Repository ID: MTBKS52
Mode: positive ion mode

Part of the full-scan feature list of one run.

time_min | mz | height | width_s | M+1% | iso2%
3.92 | 114.978 | 7.6e0 | 4 | - | -
3.93 | 447.099 | 1.1e1 | 4 | - | -
3.96 | 117.939 | 7.1e0 | 3 | - | -
3.97 | 145.932 | 1.2e1 | 7 | - | -
3.98 | 186.961 | 2.9e1 | 12 | - | -
3.98 | 158.004 | 1.3e1 | 5 | - | -
3.99 | 156.966 | 6.1e0 | 7 | - | -
4.01 | 128.957 | 3.3e1 | 9 | - | -
4.02 | 115.970 | 1.4e1 | 6 | - | -
4.03 | 112.963 | 8.1e0 | 4 | - | -
4.03 | 434.137 | 4.1e0 | 5 | - | -
4.03 | 652.822 | 3.1e1 | 3 | - | -
4.05 | 584.130 | 1.9e1 | 2 | - | -
4.05 | 620.086 | 1.9e1 | 4 | - | -
4.05 | 452.232 | 1.3e1 | 2 | - | -
4.05 | 589.130 | 1.3e1 | 4 | - | -
4.05 | 432.280 | 1.2e1 | 3 | - | -
4.06 | 567.805 | 2.6e1 | 5 | - | -
4.06 | 201.022 | 3.0e0 | 5 | - | -
4.08 | 445.128 | 2.0e1 | 4 | - | -
4.08 | 709.073 | 8.1e0 | 3 | - | -
4.08 | 139.022 | 5.1e0 | 3 | - | -
4.08 | 293.077 | 3.5e1 | 4 | - | -
4.10 | 156.968 | 6.1e0 | 3 | - | -
4.11 | 169.059 | 1.1e1 | 3 | - | -
4.12 | 110.021 | 1.1e1 | 10 | - | -
4.12 | 115.969 | 9.1e0 | 3 | - | -
4.12 | 112.019 | 8.2e0 | 7 | - | -
4.13 | 141.964 | 3.3e1 | 7 | - | -
4.13 | 158.008 | 1.6e1 | 5 | - | -
4.13 | 130.006 | 1.0e1 | 4 | - | -
4.13 | 100.514 | 5.1e0 | 5 | - | -
4.13 | 102.014 | 5.1e0 | 3 | - | -
4.14 | 159.103 | 2.1e1 | 4 | - | -
4.14 | 588.131 | 1.7e1 | 5 | - | -
4.15 | 1129.318 | 3.8e1 | 3 | - | -
4.15 | 330.556 | 2.8e1 | 3 | - | -
4.15 | 591.621 | 2.1e1 | 4 | - | -
4.16 | 619.091 | 3.7e1 | 5 | - | -
4.16 | 548.160 | 3.5e1 | 5 | - | -
4.16 | 664.067 | 2.4e1 | 4 | - | -
4.16 | 595.165 | 1.9e1 | 4 | - | -
4.16 | 667.107 | 7.1e0 | 4 | - | -
4.16 | 111.523 | 5.1e0 | 3 | - | -
4.17 | 171.999 | 6.9e0 | 5 | - | -
4.18 | 181.053 | 3.5e1 | 4 | - | -
4.18 | 186.960 | 2.2e1 | 4 | - | -
4.19 | 159.105 | 1.8e1 | 3 | - | -
4.19 | 114.973 | 8.3e0 | 7 | - | -
4.21 | 177.056 | 1.7e1 | 4 | - | -
4.22 | 348.069 | 5.1e0 | 5 | - | -
4.23 | 182.979 | 7.4e0 | 8 | - | -
4.24 | 100.507 | 8.1e0 | 5 | - | -
4.24 | 611.173 | 3.4e1 | 2 | - | -
4.24 | 141.959 | 2.9e1 | 4 | - | -
4.24 | 581.149 | 1.1e1 | 6 | - | -
4.24 | 236.949 | 1.1e1 | 3 | - | -
4.25 | 110.019 | 1.0e1 | 10 | - | -
4.26 | 449.116 | 2.3e1 | 3 | - | -
4.27 | 102.022 | 4.1e0 | 4 | - | -
4.28 | 339.081 | 3.7e1 | 3 | - | -
4.28 | 633.124 | 1.5e1 | 4 | - | -
4.28 | 600.334 | 6.7e0 | 4 | - | -
4.28 | 142.968 | 5.1e0 | 5 | - | -
4.28 | 171.143 | 4.1e0 | 6 | - | -
4.29 | 618.174 | 1.6e1 | 5 | - | -
4.29 | 594.164 | 1.0e1 | 4 | - | -
4.29 | 595.974 | 9.1e0 | 3 | - | -
4.29 | 600.228 | 7.1e0 | 3 | - | -
4.30 | 110.017 | 1.3e1 | 4 | - | -
4.30 | 111.021 | 3.3e1 | 18 | - | -
4.30 | 627.176 | 6.1e0 | 5 | - | -
4.31 | 149.943 | 4.1e0 | 5 | - | -
4.33 | 141.963 | 3.7e1 | 4 | - | -
4.33 | 100.508 | 1.0e1 | 2 | - | -
4.33 | 258.898 | 4.1e0 | 3 | - | -
4.34 | 611.178 | 3.2e1 | 5 | - | -
4.34 | 145.934 | 1.2e1 | 5 | - | -
4.34 | 818.255 | 6.1e0 | 3 | - | -
4.35 | 158.005 | 1.4e1 | 7 | - | -
4.36 | 154.995 | 9.1e0 | 13 | - | -
4.38 | 105.034 | 2.5e1 | 3 | - | -
4.38 | 197.087 | 2.4e1 | 3 | - | -
4.38 | 593.173 | 1.9e1 | 5 | - | -
4.38 | 114.972 | 1.4e1 | 4 | - | -
4.38 | 112.020 | 1.3e1 | 7 | - | -
4.38 | 449.097 | 3.0e0 | 4 | - | -
4.40 | 664.076 | 2.7e1 | 4 | - | -
4.40 | 611.167 | 2.5e1 | 4 | - | -
4.41 | 801.197 | 3.4e1 | 4 | - | -
4.41 | 665.098 | 2.3e1 | 2 | - | -
4.41 | 809.188 | 2.2e1 | 3 | - | -
4.41 | 628.766 | 1.7e1 | 3 | - | -
4.41 | 628.554 | 1.1e1 | 4 | - | -
4.41 | 320.082 | 8.1e0 | 3 | - | -
4.42 | 559.055 | 1.5e1 | 4 | - | -
4.42 | 156.970 | 7.1e0 | 8 | - | -
4.43 | 219.106 | 3.8e1 | 3 | - | -
4.44 | 593.164 | 1.8e1 | 5 | - | -
4.44 | 421.066 | 1.4e1 | 4 | - | -
